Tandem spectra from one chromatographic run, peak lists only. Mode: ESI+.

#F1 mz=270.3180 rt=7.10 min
Large (over 15%): [270.316]
Small (up to 15%): [83.085	85.095	167.083	167.145]

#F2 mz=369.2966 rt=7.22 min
Large (over 15%): [369.298]
Small (up to 15%): [162.138	173.111	203.104	214.097	214.137	259.190	348.956	355.057	367.336]

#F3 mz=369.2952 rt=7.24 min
Large (over 15%): [124.116	139.113	154.120	211.041	273.059	324.314	367.258	367.333]

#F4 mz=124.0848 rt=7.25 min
Large (over 15%): [124.087]
Small (up to 15%): [84.045]

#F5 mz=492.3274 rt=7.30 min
Large (over 15%): [283.262]
Small (up to 15%): [123.109	195.121	233.174	247.163	257.197	284.267	309.155	435.310	441.273]

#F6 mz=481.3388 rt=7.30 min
Large (over 15%): [89.062	133.084	177.109	283.263	284.269]
Small (up to 15%): [87.046	134.086	164.105	175.095	221.139]

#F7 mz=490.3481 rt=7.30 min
Large (over 15%): [283.264	284.267	488.294]
Small (up to 15%): [95.084	177.111	239.228	281.254	357.276	411.288	488.415]

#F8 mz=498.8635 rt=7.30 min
Large (over 15%): [283.264	284.269]
Small (up to 15%): [89.060	133.093	166.090	239.240	285.269	492.815	495.956	497.342]

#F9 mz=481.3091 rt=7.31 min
Large (over 15%): [89.060	133.086	283.263	284.266	481.311]
Small (up to 15%): [124.084	177.113	221.137	239.243	479.286]

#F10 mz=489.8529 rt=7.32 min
Large (over 15%): [283.263	284.265	488.301]
Small (up to 15%): [89.060	133.088	166.092	177.108	239.236	377.208	487.330]

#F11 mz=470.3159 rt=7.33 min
Large (over 15%): [283.263	284.264]
Small (up to 15%): [123.117	133.084	166.097	174.820	239.235	285.264	351.189	377.218]

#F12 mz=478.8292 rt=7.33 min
Large (over 15%): [177.114	239.236	283.263]
Small (up to 15%): [89.060	95.087	133.085	188.100	232.129	284.270	471.920]

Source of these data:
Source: Homo sapiens
Acquired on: maXis
Study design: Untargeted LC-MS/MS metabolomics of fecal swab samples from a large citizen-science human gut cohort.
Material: feces
Extract: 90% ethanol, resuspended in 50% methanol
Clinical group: healthy
Project: AmericanGut3K dataset
